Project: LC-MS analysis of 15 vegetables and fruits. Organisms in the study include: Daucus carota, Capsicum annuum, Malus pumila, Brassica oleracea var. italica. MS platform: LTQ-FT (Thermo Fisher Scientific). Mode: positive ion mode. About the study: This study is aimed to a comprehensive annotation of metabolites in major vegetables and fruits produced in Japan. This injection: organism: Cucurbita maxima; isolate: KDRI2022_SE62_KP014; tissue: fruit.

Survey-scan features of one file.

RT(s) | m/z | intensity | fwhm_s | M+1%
2404 | 251.128 | 1.7e4 | 21 | -
2404 | 332.151 | 6.6e3 | 12 | -
2408 | 742.362 | 3.8e4 | 15 | -
2408 | 365.195 | 1.3e4 | 20 | -
2408 | 383.206 | 1.1e4 | 16 | -
2408 | 674.187 | 8.5e3 | 36 | -
2408 | 674.369 | 8.5e3 | 36 | -
2408 | 173.030 | 3.0e3 | 27 | -
2412 | 495.196 | 2.0e4 | 25 | -
2412 | 434.201 | 1.8e4 | 19 | 28
2412 | 363.154 | 1.7e4 | 19 | -
2412 | 345.144 | 1.6e4 | 19 | -
2412 | 476.306 | 1.4e4 | 15 | -
2412 | 554.316 | 7.1e3 | 27 | -
2412 | 756.317 | 5.8e3 | 15 | -
2412 | 462.233 | 5.1e3 | 15 | -
2416 | 389.155 | 4.6e4 | 19 | 19
2416 | 359.169 | 3.2e4 | 19 | -
2416 | 568.295 | 2.2e4 | 15 | -
2416 | 512.206 | 2.2e4 | 15 | 21
2416 | 515.138 | 1.3e4 | 19 | -
2416 | 847.360 | 1.2e4 | 15 | -
2416 | 210.076 | 1.0e4 | 15 | -
2416 | 394.110 | 8.5e3 | 19 | -
2420 | 513.270 | 6.5e3 | 11 | -
2420 | 531.209 | 5.2e3 | 51 | -
2423 | 561.193 | 7.2e3 | 41 | -
2423 | 307.102 | 4.1e3 | 45 | -
2427 | 462.179 | 4.5e4 | 17 | 25
2427 | 530.215 | 6.5e3 | 34 | -
2427 | 351.216 | 6.2e3 | 26 | -
2431 | 225.112 | 1.5e4 | 19 | -
2437 | 443.191 | 3.7e4 | 23 | 23
2437 | 369.190 | 2.4e4 | 26 | -
2437 | 640.280 | 1.5e4 | 26 | -
2437 | 404.227 | 1.4e4 | 43 | -
2437 | 605.244 | 1.3e4 | 23 | -
2437 | 495.197 | 9.1e3 | 15 | -
2437 | 552.316 | 5.4e3 | 37 | -
2442 | 363.155 | 2.7e4 | 20 | -
2442 | 432.258 | 2.1e4 | 35 | -
2442 | 349.139 | 9.9e3 | 20 | -
2442 | 480.751 | 4.3e3 | 20 | -
2446 | 387.201 | 3.4e4 | 26 | 22
2446 | 199.988 | 8.2e3 | 354 | -
2446 | 227.983 | 7.2e3 | 20 | -
2446 | 566.245 | 4.5e3 | 47 | -
2451 | 333.206 | 8.9e3 | 15 | -
2457 | 653.282 | 2.0e4 | 25 | 38
2461 | 448.181 | 3.1e4 | 24 | -
2461 | 449.107 | 2.5e4 | 15 | -
2466 | 431.190 | 1.1e4 | 19 | -
2466 | 225.149 | 6.6e3 | 29 | -
2471 | 546.291 | 3.9e4 | 19 | -
2471 | 425.608 | 3.2e4 | 14 | -
2471 | 673.218 | 2.8e4 | 95 | -
2471 | 614.739 | 2.7e4 | 62 | -
2471 | 367.211 | 2.6e4 | 14 | -
2471 | 612.643 | 2.4e4 | 32 | -
2471 | 764.382 | 2.4e4 | 19 | -
2471 | 408.239 | 2.2e4 | 14 | -
2471 | 809.191 | 2.1e4 | 19 | -
2471 | 748.642 | 2.0e4 | 44 | -
2471 | 771.464 | 2.0e4 | 14 | -
2471 | 964.817 | 1.4e4 | 34 | -
2471 | 770.946 | 1.4e4 | 14 | -
2471 | 520.333 | 1.2e4 | 14 | -
2471 | 615.792 | 1.2e4 | 29 | -
2471 | 959.674 | 1.0e4 | 73 | -
2471 | 845.347 | 9.7e3 | 38 | -
2471 | 670.707 | 8.8e3 | 58 | -
2471 | 736.424 | 6.9e3 | 29 | -
2471 | 611.603 | 6.3e3 | 71 | -
2471 | 839.163 | 5.6e3 | 185 | -
2476 | 793.217 | 3.1e4 | 19 | -
2476 | 771.517 | 1.7e4 | 19 | -
2476 | 747.086 | 1.6e4 | 168 | -
2476 | 438.267 | 6.5e3 | 44 | -
2476 | 437.344 | 4.5e3 | 80 | -
2481 | 699.859 | 2.7e4 | 14 | -
2481 | 520.180 | 1.8e4 | 23 | -
2481 | 436.218 | 8.2e3 | 17 | -
2481 | 389.363 | 3.6e3 | 72 | -
2485 | 468.244 | 2.3e4 | 11 | -
2489 | 218.102 | 1.1e4 | 24 | -
2489 | 613.690 | 9.2e3 | 15 | -
2489 | 319.284 | 3.0e3 | 112 | -
2492 | 714.380 | 2.8e4 | 10 | -
2492 | 728.349 | 2.4e4 | 37 | 41
2492 | 690.295 | 2.3e4 | 14 | -
2492 | 714.579 | 2.3e4 | 18 | -
2492 | 714.779 | 2.2e4 | 10 | -
2492 | 714.176 | 1.7e4 | 10 | -
2492 | 393.154 | 1.5e4 | 14 | -
2492 | 409.136 | 3.2e3 | 22 | -
2496 | 492.244 | 1.1e4 | 14 | -
2496 | 520.274 | 7.4e3 | 14 | -
2499 | 369.190 | 8.6e3 | 15 | -
2499 | 664.226 | 7.5e3 | 15 | -
2499 | 681.271 | 3.4e3 | 23 | -
2503 | 387.201 | 8.5e3 | 23 | -
2507 | 1122.357 | 4.3e3 | 30 | -
2512 | 428.264 | 4.8e4 | 23 | 24
2512 | 406.243 | 2.3e4 | 19 | -
2512 | 827.335 | 2.2e4 | 30 | 46
2512 | 540.243 | 1.4e4 | 16 | -
2512 | 398.202 | 1.0e4 | 22 | -
2512 | 721.249 | 9.3e3 | 34 | 38
2516 | 359.170 | 4.1e4 | 18 | -
2516 | 400.232 | 3.9e4 | 23 | 22
2516 | 787.386 | 2.5e4 | 15 | -
2516 | 365.195 | 2.5e4 | 23 | -
2516 | 511.178 | 2.3e4 | 15 | -
2516 | 413.179 | 2.1e4 | 23 | -
2516 | 421.162 | 1.7e4 | 15 | -
2516 | 363.165 | 1.6e4 | 18 | -
2516 | 211.133 | 1.5e4 | 15 | -
2516 | 526.218 | 1.4e4 | 61 | 32
2516 | 782.435 | 1.4e4 | 15 | -
2516 | 436.253 | 1.2e4 | 15 | -
2516 | 347.184 | 1.2e4 | 22 | -
2516 | 429.152 | 1.2e4 | 15 | -
2516 | 405.187 | 1.2e4 | 15 | -
2516 | 404.228 | 1.0e4 | 23 | -
2516 | 348.074 | 8.7e3 | 30 | -
2516 | 471.304 | 5.6e3 | 15 | -
2516 | 751.773 | 5.3e3 | 61 | -
2519 | 705.272 | 1.3e4 | 48 | 38
2519 | 350.217 | 1.2e4 | 14 | -
2519 | 415.196 | 9.4e3 | 29 | -
2519 | 617.236 | 7.5e3 | 37 | -
2519 | 630.241 | 7.2e3 | 14 | -
2519 | 915.354 | 6.7e3 | 18 | -
2519 | 426.229 | 5.3e3 | 19 | -
2522 | 499.181 | 3.1e4 | 17 | 28
2522 | 464.205 | 2.7e4 | 18 | -
2522 | 554.281 | 1.4e4 | 17 | -
2522 | 475.214 | 1.2e4 | 14 | -
2522 | 612.286 | 9.6e3 | 56 | -
2522 | 577.249 | 7.9e3 | 21 | -
2522 | 352.160 | 7.3e3 | 17 | -
2525 | 798.299 | 1.9e4 | 14 | -
2525 | 564.357 | 1.6e4 | 14 | -
2525 | 559.238 | 5.2e3 | 20 | -
2529 | 460.181 | 3.3e4 | 20 | -
2529 | 281.102 | 2.9e4 | 17 | -
2529 | 276.126 | 2.9e4 | 17 | -
2529 | 531.243 | 2.2e4 | 17 | -
2529 | 702.258 | 1.5e4 | 14 | -
2529 | 394.243 | 1.4e4 | 17 | -
2529 | 696.269 | 1.4e4 | 63 | 40
2529 | 533.257 | 5.8e3 | 33 | -
2529 | 465.137 | 4.8e3 | 14 | -
2533 | 708.344 | 2.9e4 | 13 | -
2533 | 599.196 | 1.8e4 | 13 | -
2533 | 388.212 | 6.2e3 | 13 | -
2533 | 719.180 | 3.9e3 | 17 | -
2536 | 429.209 | 2.2e4 | 21 | -
2536 | 462.178 | 1.2e4 | 13 | -
2536 | 445.185 | 7.6e3 | 13 | -
2536 | 218.102 | 7.5e3 | 13 | -
2536 | 307.103 | 6.3e3 | 40 | -
2536 | 227.164 | 5.2e3 | 51 | -
2536 | 438.270 | 3.1e3 | 21 | -
2539 | 571.178 | 3.9e4 | 17 | 30
2539 | 578.281 | 3.3e4 | 17 | -
2539 | 555.204 | 2.5e4 | 21 | -
2539 | 519.185 | 8.6e3 | 17 | -
2539 | 207.138 | 8.5e3 | 18 | -
2539 | 520.202 | 6.9e3 | 18 | -
2539 | 504.244 | 5.9e3 | 30 | -
2539 | 314.069 | 5.7e3 | 17 | -
2539 | 555.283 | 4.9e3 | 9 | -
2542 | 490.228 | 3.8e4 | 18 | -
2542 | 495.182 | 3.2e4 | 18 | -
2542 | 511.156 | 2.6e4 | 23 | -
2542 | 561.304 | 1.1e4 | 15 | -
2542 | 455.190 | 1.0e4 | 23 | -
2542 | 847.056 | 5.8e3 | 77 | -
2542 | 207.101 | 5.0e3 | 15 | -
2547 | 243.122 | 4.2e4 | 20 | -
2547 | 225.112 | 2.4e4 | 17 | -
2547 | 967.406 | 1.3e4 | 122 | -
2547 | 662.236 | 5.1e3 | 85 | -
2547 | 615.443 | 3.0e3 | 34 | -
2551 | 993.986 | 2.1e4 | 18 | -
2551 | 603.206 | 1.6e4 | 14 | -
2551 | 411.140 | 1.3e4 | 25 | -
2551 | 613.696 | 1.1e4 | 33 | -
2551 | 845.340 | 7.1e3 | 27 | -
2556 | 699.288 | 1.9e4 | 27 | 37
2556 | 464.205 | 1.2e4 | 19 | -
2561 | 661.233 | 1.7e4 | 89 | -
2561 | 471.224 | 1.6e4 | 15 | -
2561 | 382.207 | 8.5e3 | 20 | -
2566 | 915.351 | 3.8e4 | 17 | -
2566 | 475.217 | 1.8e4 | 20 | -
2566 | 643.222 | 1.5e4 | 106 | 31
2566 | 408.259 | 5.6e3 | 16 | -
2569 | 406.243 | 6.0e3 | 23 | -
